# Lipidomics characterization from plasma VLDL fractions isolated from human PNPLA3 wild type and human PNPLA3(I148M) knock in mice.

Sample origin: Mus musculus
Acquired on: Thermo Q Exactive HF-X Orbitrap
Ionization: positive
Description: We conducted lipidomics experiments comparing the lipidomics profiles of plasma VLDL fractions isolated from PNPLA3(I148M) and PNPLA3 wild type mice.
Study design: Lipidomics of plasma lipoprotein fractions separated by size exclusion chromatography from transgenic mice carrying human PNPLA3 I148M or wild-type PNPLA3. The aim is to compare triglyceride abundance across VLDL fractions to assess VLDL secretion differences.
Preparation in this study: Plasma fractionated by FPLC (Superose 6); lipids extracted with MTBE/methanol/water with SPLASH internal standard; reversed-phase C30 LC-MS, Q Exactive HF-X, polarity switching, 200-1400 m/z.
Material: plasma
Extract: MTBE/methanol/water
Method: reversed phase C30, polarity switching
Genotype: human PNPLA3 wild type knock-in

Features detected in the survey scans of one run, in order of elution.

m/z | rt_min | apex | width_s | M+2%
345.188 | 22.94 | 1.9e5 | 9 | -
1021.099 | 22.94 | 1.9e5 | 8 | -
337.234 | 22.94 | 1.8e5 | 9 | -
329.157 | 22.94 | 1.7e5 | 4 | -
255.106 | 22.95 | 9.7e5 | 8 | -
355.282 | 22.95 | 7.9e5 | 6 | -
374.303 | 22.95 | 4.1e5 | 7 | -
685.437 | 22.95 | 3.1e5 | 4 | -
739.574 | 22.95 | 2.4e5 | 8 | -
266.148 | 22.95 | 2.2e5 | 142 | -
680.579 | 22.95 | 2.0e5 | 3 | -
343.224 | 22.95 | 1.8e5 | 5 | -
311.255 | 22.95 | 1.7e5 | 7 | -
359.167 | 22.97 | 4.2e5 | 152 | -
785.689 | 22.97 | 2.8e5 | 65 | -
443.183 | 22.97 | 2.5e5 | 6 | -
430.364 | 22.97 | 1.8e5 | 35 | -
369.299 | 22.97 | 1.8e5 | 10 | -
934.881 | 22.98 | 3.8e5 | 10 | -
232.112 | 22.98 | 3.4e5 | 175 | -
265.127 | 22.98 | 2.1e5 | 11 | -
287.147 | 22.98 | 2.0e5 | 5 | -
221.101 | 22.98 | 1.9e5 | 5 | -
483.272 | 22.98 | 1.8e5 | 4 | -
393.333 | 23.00 | 3.7e5 | 64 | -
1071.061 | 23.03 | 2.3e5 | 89 | -
878.854 | 23.03 | 2.0e5 | 7 | -
684.662 | 23.03 | 1.9e5 | 6 | -
713.656 | 23.04 | 5.6e5 | 8 | -
215.180 | 23.04 | 4.9e5 | 3 | -
233.226 | 23.04 | 3.6e5 | 4 | -
360.181 | 23.04 | 2.4e5 | 11 | -
283.187 | 23.04 | 2.1e5 | 49 | -
214.180 | 23.04 | 1.8e5 | 72 | -
371.102 | 23.04 | 1.8e5 | 9 | -
771.672 | 23.04 | 1.8e5 | 22 | -
211.144 | 23.04 | 1.7e5 | 7 | -
243.211 | 23.06 | 8.6e5 | 6 | -
303.180 | 23.06 | 8.3e5 | 8 | -
257.227 | 23.06 | 7.2e5 | 5 | -
386.378 | 23.06 | 5.7e5 | 6 | -
231.159 | 23.06 | 5.5e5 | 9 | -
277.128 | 23.06 | 4.7e5 | 45 | -
287.273 | 23.06 | 4.2e5 | 6 | -
278.269 | 23.06 | 3.9e5 | 6 | -
203.180 | 23.06 | 3.8e5 | 6 | -
259.242 | 23.06 | 3.7e5 | 6 | -
247.242 | 23.06 | 3.6e5 | 6 | -
338.217 | 23.06 | 3.6e5 | 8 | -
994.941 | 23.06 | 2.9e5 | 3 | -
219.211 | 23.06 | 2.8e5 | 6 | -
273.258 | 23.06 | 2.7e5 | 4 | -
332.149 | 23.06 | 2.7e5 | 20 | -
993.937 | 23.06 | 2.5e5 | 4 | -
306.300 | 23.06 | 2.1e5 | 6 | -
217.195 | 23.06 | 2.0e5 | 4 | -
371.316 | 23.06 | 2.0e5 | 6 | -
664.458 | 23.07 | 7.0e5 | 8 | -
556.443 | 23.07 | 2.7e5 | 146 | -
966.885 | 23.07 | 2.7e5 | 5 | -
723.513 | 23.07 | 2.5e5 | 12 | -
279.158 | 23.07 | 2.4e5 | 20 | -
381.340 | 23.07 | 2.0e5 | 21 | -
446.342 | 23.07 | 2.0e5 | 7 | -
757.693 | 23.07 | 1.9e5 | 16 | -
311.208 | 23.07 | 1.8e5 | 31 | -
283.283 | 23.07 | 1.7e5 | 7 | -
213.098 | 23.09 | 3.1e5 | 119 | -
696.667 | 23.09 | 2.8e5 | 4 | -
725.689 | 23.09 | 2.0e5 | 28 | -
510.405 | 23.10 | 3.4e5 | 45 | -
875.756 | 23.10 | 2.3e5 | 45 | -
1126.122 | 23.10 | 2.0e5 | 42 | -
908.865 | 23.12 | 4.1e5 | 6 | -
477.478 | 23.12 | 1.8e5 | 11 | -
918.886 | 23.15 | 7.8e5 | 11 | 27
993.068 | 23.15 | 1.8e5 | 28 | -
250.178 | 23.18 | 1.0e6 | 133 | -
685.436 | 23.18 | 3.9e5 | 131 | -
288.130 | 23.18 | 1.9e5 | 18 | -
944.901 | 23.21 | 4.0e5 | 11 | -
444.324 | 23.21 | 2.4e5 | 130 | -
311.256 | 23.21 | 2.3e5 | 133 | -
341.157 | 23.21 | 1.9e5 | 136 | -
228.146 | 23.21 | 1.8e5 | 11 | -
378.321 | 23.21 | 1.7e5 | 19 | -
335.219 | 23.21 | 1.7e5 | 23 | -
310.235 | 23.22 | 6.3e5 | 132 | -
413.266 | 23.22 | 4.8e5 | 133 | -
350.266 | 23.22 | 4.5e5 | 131 | -
546.285 | 23.22 | 4.2e5 | 149 | -
384.371 | 23.22 | 2.1e5 | 6 | -
765.720 | 23.22 | 1.7e5 | 7 | -
281.234 | 23.22 | 1.7e5 | 5 | -
517.257 | 23.23 | 5.0e5 | 132 | -
215.079 | 23.23 | 4.4e5 | 133 | -
483.272 | 23.23 | 2.3e5 | 130 | -
286.238 | 23.23 | 2.3e5 | 146 | -
542.427 | 23.23 | 2.0e5 | 57 | -
743.678 | 23.23 | 1.8e5 | 27 | -
304.121 | 23.23 | 1.7e5 | 18 | -
221.176 | 23.23 | 1.7e5 | 41 | -
409.312 | 23.25 | 4.1e5 | 132 | -
897.826 | 23.25 | 2.3e5 | 8 | -
668.618 | 23.25 | 2.1e5 | 119 | -
667.663 | 23.26 | 1.7e5 | 17 | -
406.329 | 23.28 | 4.3e5 | 133 | -
397.383 | 23.31 | 1.9e5 | 5 | -
255.106 | 23.32 | 1.1e6 | 135 | -
321.264 | 23.32 | 1.7e5 | 17 | -
374.303 | 23.34 | 4.6e5 | 131 | -
297.167 | 23.37 | 1.7e5 | 51 | -
918.886 | 23.38 | 4.7e5 | 8 | -
249.133 | 23.38 | 1.7e5 | 51 | -
408.332 | 23.38 | 1.7e5 | 39 | -
866.854 | 23.40 | 1.0e6 | 6 | 24
272.155 | 23.40 | 3.4e5 | 133 | -
251.125 | 23.40 | 2.0e5 | 27 | -
344.176 | 23.41 | 3.6e5 | 133 | -
814.715 | 23.41 | 2.5e5 | 129 | -
573.900 | 23.43 | 2.5e5 | 4 | -
669.628 | 23.43 | 1.9e5 | 25 | -
406.293 | 23.43 | 1.9e5 | 63 | -
524.368 | 23.44 | 2.2e5 | 103 | -
235.130 | 23.46 | 1.9e5 | 5 | -
705.591 | 23.48 | 2.7e5 | 130 | -
453.325 | 23.48 | 1.7e5 | 20 | -
229.105 | 23.50 | 1.6e5 | 62 | -
990.866 | 23.51 | 2.2e5 | 128 | -
240.153 | 23.51 | 1.9e5 | 31 | -
740.702 | 23.51 | 1.9e5 | 5 | -
946.918 | 23.60 | 4.0e5 | 8 | -
378.321 | 23.60 | 1.8e5 | 11 | -
730.658 | 23.62 | 1.7e5 | 19 | -
299.110 | 23.63 | 4.8e5 | 134 | -
308.243 | 23.63 | 2.2e5 | 148 | -
830.710 | 23.63 | 1.7e5 | 32 | -
735.638 | 23.64 | 1.7e5 | 34 | -
293.172 | 23.64 | 1.6e5 | 28 | -
512.416 | 23.66 | 3.9e5 | 179 | -
551.241 | 23.66 | 3.3e5 | 136 | -
215.175 | 23.66 | 2.3e5 | 135 | -
263.081 | 23.66 | 2.2e5 | 56 | -
725.689 | 23.66 | 1.7e5 | 11 | -
376.319 | 23.67 | 5.5e5 | 133 | -
266.173 | 23.67 | 3.3e5 | 134 | -
321.264 | 23.67 | 1.9e5 | 53 | -
407.335 | 23.67 | 1.7e5 | 27 | -
969.890 | 23.67 | 1.7e5 | 11 | -
246.128 | 23.69 | 4.9e5 | 177 | -
430.364 | 23.72 | 1.7e5 | 21 | -
469.393 | 23.73 | 1.7e5 | 16 | -
209.165 | 23.76 | 1.8e5 | 57 | -
304.121 | 23.76 | 1.7e5 | 38 | -
920.901 | 23.78 | 5.7e5 | 12 | -
717.614 | 23.78 | 2.9e5 | 127 | -
369.298 | 23.79 | 2.7e5 | 133 | -
540.448 | 23.79 | 2.7e5 | 147 | -
658.511 | 23.79 | 2.1e5 | 53 | -
477.478 | 23.79 | 2.0e5 | 16 | -
272.186 | 23.79 | 1.9e5 | 39 | -
875.756 | 23.79 | 1.7e5 | 15 | -
786.684 | 23.81 | 4.8e5 | 130 | -
213.110 | 23.81 | 4.5e5 | 141 | -
726.611 | 23.81 | 3.1e5 | 130 | -
759.673 | 23.81 | 2.9e5 | 87 | -
257.136 | 23.81 | 1.7e5 | 53 | -
384.347 | 23.81 | 1.7e5 | 39 | -
1126.122 | 23.82 | 1.8e5 | 7 | -
235.118 | 23.82 | 1.7e5 | 14 | -
248.135 | 23.85 | 2.6e5 | 171 | -
360.324 | 23.85 | 2.3e5 | 129 | -
390.298 | 23.87 | 2.6e5 | 141 | -
357.152 | 23.87 | 1.9e5 | 16 | -
573.901 | 23.88 | 2.5e5 | 17 | -
202.144 | 23.90 | 2.2e5 | 135 | -
258.156 | 23.92 | 1.7e5 | 111 | -
313.198 | 23.94 | 1.8e5 | 33 | -
283.080 | 23.98 | 3.3e5 | 175 | -
222.135 | 24.00 | 2.0e5 | 110 | -
392.313 | 24.01 | 4.3e5 | 131 | -
894.885 | 24.01 | 4.0e5 | 7 | -
339.139 | 24.03 | 4.4e5 | 203 | -
281.122 | 24.03 | 3.7e5 | 175 | -
766.717 | 24.06 | 2.6e5 | 142 | -
496.385 | 24.09 | 1.7e5 | 30 | -
730.658 | 24.09 | 1.7e5 | 6 | -
203.150 | 24.09 | 1.7e5 | 13 | -
498.400 | 24.10 | 4.6e5 | 175 | -
770.689 | 24.10 | 3.3e5 | 133 | -
744.674 | 24.10 | 2.5e5 | 113 | -
265.127 | 24.10 | 2.3e5 | 70 | -
294.155 | 24.10 | 2.2e5 | 9 | -
222.171 | 24.10 | 1.8e5 | 18 | -
225.207 | 24.10 | 1.7e5 | 30 | -
453.398 | 24.12 | 1.7e5 | 6 | -
270.156 | 24.12 | 1.7e5 | 42 | -
278.269 | 24.13 | 1.7e5 | 59 | -
686.440 | 24.14 | 2.1e5 | 78 | -
1043.031 | 24.14 | 1.7e5 | 41 | -
406.293 | 24.16 | 1.9e5 | 75 | -
432.281 | 24.19 | 1.8e5 | 100 | -
263.112 | 24.19 | 1.8e5 | 32 | -
288.253 | 24.19 | 1.8e5 | 55 | -
275.147 | 24.20 | 1.7e5 | 15 | -
760.666 | 24.22 | 5.2e5 | 132 | -
1021.099 | 24.22 | 1.9e5 | 63 | -
254.161 | 24.22 | 1.8e5 | 77 | -
757.693 | 24.23 | 2.1e5 | 5 | -
224.783 | 24.23 | 1.7e5 | 65 | -
740.578 | 24.25 | 2.9e5 | 130 | -
255.218 | 24.26 | 1.9e5 | 47 | -
430.364 | 24.29 | 2.0e5 | 7 | -
1070.059 | 24.31 | 2.6e5 | 169 | -
267.157 | 24.31 | 2.2e5 | 108 | -
311.183 | 24.31 | 1.8e5 | 109 | -
721.586 | 24.32 | 1.2e6 | 132 | -
751.633 | 24.32 | 2.5e5 | 128 | -
1099.093 | 24.32 | 2.1e5 | 131 | -
815.717 | 24.32 | 1.7e5 | 9 | -
252.181 | 24.32 | 1.7e5 | 15 | -
830.710 | 24.32 | 1.6e5 | 13 | -
204.160 | 24.33 | 2.3e5 | 119 | -
255.145 | 24.35 | 1.9e5 | 122 | -
414.270 | 24.35 | 1.8e5 | 5 | -
335.219 | 24.41 | 1.9e5 | 10 | -
329.157 | 24.41 | 1.8e5 | 55 | -
392.288 | 24.41 | 1.7e5 | 10 | -
233.101 | 24.41 | 1.7e5 | 14 | -
761.670 | 24.44 | 2.7e5 | 128 | -
1071.061 | 24.44 | 2.1e5 | 53 | -
263.081 | 24.44 | 2.0e5 | 81 | -
210.085 | 24.45 | 1.9e5 | 129 | -
993.068 | 24.47 | 2.0e5 | 61 | -
245.161 | 24.48 | 1.8e5 | 9 | -
430.364 | 24.48 | 1.8e5 | 12 | -
440.314 | 24.48 | 1.7e5 | 39 | -
429.319 | 24.48 | 1.6e5 | 45 | -
283.224 | 24.51 | 3.6e5 | 146 | -
219.145 | 24.51 | 2.9e5 | 146 | -
365.136 | 24.51 | 2.7e5 | 105 | -
204.124 | 24.51 | 2.1e5 | 37 | -
240.153 | 24.51 | 1.9e5 | 5 | -
669.628 | 24.51 | 1.8e5 | 35 | -
408.332 | 24.51 | 1.7e5 | 38 | -
294.155 | 24.52 | 2.1e5 | 47 | -
217.120 | 24.52 | 2.0e5 | 38 | -
443.183 | 24.54 | 4.5e5 | 131 | -
251.125 | 24.55 | 2.0e5 | 61 | -
320.256 | 24.58 | 2.0e5 | 131 | -
600.468 | 24.60 | 1.8e5 | 8 | -
413.324 | 24.60 | 1.6e5 | 13 | -
658.511 | 24.61 | 1.9e5 | 44 | -
235.118 | 24.61 | 1.8e5 | 60 | -
453.325 | 24.61 | 1.7e5 | 28 | -
337.104 | 24.63 | 3.6e5 | 134 | -
830.710 | 24.63 | 1.8e5 | 39 | -
258.156 | 24.63 | 1.7e5 | 16 | -
1127.124 | 24.64 | 1.8e5 | 57 | -
437.193 | 24.66 | 2.8e5 | 132 | -
231.120 | 24.66 | 2.2e5 | 131 | -
291.254 | 24.66 | 2.0e5 | 43 | -
476.307 | 24.66 | 1.8e5 | 14 | -
638.628 | 24.66 | 1.7e5 | 24 | -
735.638 | 24.67 | 2.0e5 | 86 | -
475.393 | 24.67 | 1.7e5 | 57 | -
686.440 | 24.68 | 1.7e5 | 46 | -
765.720 | 24.70 | 1.7e5 | 22 | -
234.097 | 24.71 | 8.0e5 | 154 | -
985.884 | 24.71 | 7.0e5 | 223 | -
801.494 | 24.71 | 2.1e5 | 19 | -
321.264 | 24.71 | 1.7e5 | 37 | -
706.594 | 24.71 | 1.7e5 | 17 | -
679.575 | 24.73 | 8.8e5 | 129 | -
705.639 | 24.73 | 6.7e5 | 131 | -
279.106 | 24.73 | 3.9e5 | 174 | -
659.604 | 24.73 | 2.8e5 | 161 | -
229.199 | 24.74 | 3.5e5 | 148 | -
259.140 | 24.74 | 3.0e5 | 182 | -
343.246 | 24.74 | 2.4e5 | 95 | -
275.147 | 24.74 | 1.9e5 | 49 | -
757.693 | 24.74 | 1.8e5 | 30 | -
332.149 | 24.74 | 1.8e5 | 33 | -
340.332 | 24.76 | 2.2e5 | 147 | -
452.358 | 24.80 | 2.1e5 | 82 | -
310.112 | 24.82 | 1.8e5 | 10 | -
709.614 | 24.83 | 5.8e5 | 130 | -
388.254 | 24.83 | 2.6e5 | 142 | -
669.629 | 24.83 | 2.0e5 | 22 | -
496.385 | 24.83 | 1.8e5 | 42 | -
357.152 | 24.83 | 1.7e5 | 18 | -
269.065 | 24.84 | 3.8e5 | 134 | -
432.238 | 24.84 | 2.2e5 | 146 | -
224.150 | 24.84 | 2.1e5 | 34 | -
725.688 | 24.87 | 1.7e5 | 16 | -
667.663 | 24.89 | 1.8e5 | 68 | -
419.315 | 24.89 | 1.7e5 | 28 | -
989.862 | 24.90 | 3.3e5 | 82 | -
384.347 | 24.90 | 2.0e5 | 24 | -
285.131 | 24.92 | 9.9e5 | 151 | -
268.110 | 24.92 | 5.7e5 | 196 | -
227.100 | 24.93 | 3.7e5 | 134 | -
518.260 | 24.93 | 2.2e5 | 130 | -
408.332 | 24.93 | 2.0e5 | 32 | -
453.398 | 24.93 | 2.0e5 | 24 | -
261.242 | 24.93 | 2.0e5 | 30 | -
241.129 | 24.95 | 2.7e5 | 158 | -
301.126 | 24.95 | 2.0e5 | 144 | -
220.106 | 24.98 | 2.0e5 | 129 | -
413.324 | 24.98 | 1.7e5 | 25 | -
688.640 | 24.99 | 6.1e5 | 131 | -
722.589 | 24.99 | 5.4e5 | 130 | -
542.427 | 24.99 | 2.0e5 | 74 | -
1126.121 | 24.99 | 1.8e5 | 20 | -
1007.864 | 25.01 | 4.4e5 | 129 | -
409.198 | 25.01 | 2.6e5 | 138 | -
425.287 | 25.02 | 2.3e5 | 131 | -
215.125 | 25.06 | 4.9e5 | 140 | -
1042.028 | 25.08 | 2.1e5 | 114 | -
304.121 | 25.08 | 1.8e5 | 57 | -
986.890 | 25.09 | 3.6e5 | 130 | -
229.105 | 25.09 | 2.2e5 | 56 | -
419.314 | 25.09 | 2.1e5 | 13 | -
257.136 | 25.09 | 1.9e5 | 46 | -
469.393 | 25.09 | 1.9e5 | 76 | -
689.645 | 25.09 | 1.7e5 | 13 | -
680.579 | 25.11 | 4.0e5 | 130 | -
343.224 | 25.11 | 2.4e5 | 140 | -
658.511 | 25.11 | 2.3e5 | 30 | -
354.285 | 25.11 | 1.8e5 | 10 | -
217.120 | 25.11 | 1.7e5 | 17 | -
1006.861 | 25.14 | 1.1e6 | 131 | -
739.572 | 25.15 | 5.1e5 | 131 | -
210.098 | 25.15 | 2.2e5 | 148 | -
668.617 | 25.15 | 2.1e5 | 5 | -
262.050 | 25.15 | 2.0e5 | 150 | -
787.688 | 25.17 | 2.4e5 | 76 | -
1021.099 | 25.17 | 2.0e5 | 8 | -
440.314 | 25.17 | 1.7e5 | 8 | -
270.142 | 25.18 | 2.2e5 | 146 | -
571.461 | 25.21 | 1.7e5 | 14 | -
452.358 | 25.21 | 1.7e5 | 6 | -
287.147 | 25.24 | 2.3e5 | 135 | -
432.281 | 25.24 | 2.0e5 | 16 | -
207.085 | 25.27 | 3.8e5 | 134 | -
338.217 | 25.27 | 1.8e5 | 19 | -
542.427 | 25.27 | 1.7e5 | 6 | -
275.123 | 25.28 | 7.1e5 | 136 | -
341.266 | 25.28 | 5.5e5 | 135 | -
265.127 | 25.28 | 2.4e5 | 56 | -
320.146 | 25.28 | 2.0e5 | 11 | -
355.282 | 25.30 | 1.1e6 | 134 | -
385.292 | 25.30 | 4.2e5 | 11 | -
214.130 | 25.30 | 3.9e5 | 18 | -
313.117 | 25.30 | 3.3e5 | 138 | -
241.070 | 25.30 | 2.5e5 | 54 | -
248.112 | 25.30 | 2.5e5 | 10 | -
251.125 | 25.30 | 2.2e5 | 7 | -
316.173 | 25.30 | 2.1e5 | 6 | -
253.127 | 25.31 | 8.9e5 | 88 | -
443.334 | 25.31 | 4.8e5 | 34 | -
224.176 | 25.31 | 3.8e5 | 185 | -
373.183 | 25.31 | 2.2e5 | 74 | -
257.114 | 25.31 | 1.9e5 | 22 | -
279.254 | 25.33 | 1.0e6 | 284 | -
281.197 | 25.33 | 9.8e5 | 12 | -
399.308 | 25.33 | 9.0e5 | 27 | -
213.087 | 25.33 | 7.5e5 | 6 | -
415.303 | 25.33 | 6.7e5 | 8 | -
261.131 | 25.33 | 6.5e5 | 10 | -
226.191 | 25.33 | 5.7e5 | 10 | -
221.101 | 25.33 | 5.1e5 | 9 | -
255.075 | 25.33 | 4.6e5 | 14 | -
258.156 | 25.33 | 4.1e5 | 9 | -
231.135 | 25.33 | 3.9e5 | 21 | -
240.108 | 25.33 | 3.5e5 | 8 | -
249.133 | 25.33 | 3.3e5 | 11 | -
295.213 | 25.33 | 3.3e5 | 19 | -
210.160 | 25.33 | 3.2e5 | 34 | -
309.228 | 25.33 | 3.0e5 | 106 | -
457.277 | 25.33 | 2.8e5 | 37 | -
281.160 | 25.33 | 2.6e5 | 18 | -
257.070 | 25.33 | 2.5e5 | 16 | -
429.319 | 25.33 | 2.4e5 | 10 | -
285.192 | 25.33 | 2.4e5 | 19 | -
305.157 | 25.33 | 2.3e5 | 21 | -
243.091 | 25.33 | 2.3e5 | 14 | -
278.160 | 25.33 | 1.9e5 | 151 | -
267.181 | 25.34 | 1.2e6 | 11 | -
267.218 | 25.34 | 1.1e6 | 20 | -
279.218 | 25.34 | 8.8e5 | 13 | -
251.111 | 25.34 | 7.1e5 | 153 | -
255.181 | 25.34 | 7.0e5 | 31 | -
283.176 | 25.34 | 5.9e5 | 11 | -
311.144 | 25.34 | 5.9e5 | 10 | -
231.145 | 25.34 | 5.6e5 | 14 | -
243.181 | 25.34 | 5.6e5 | 82 | -
317.157 | 25.34 | 5.4e5 | 11 | -
279.182 | 25.34 | 5.4e5 | 15 | -
241.096 | 25.34 | 5.3e5 | 16 | -
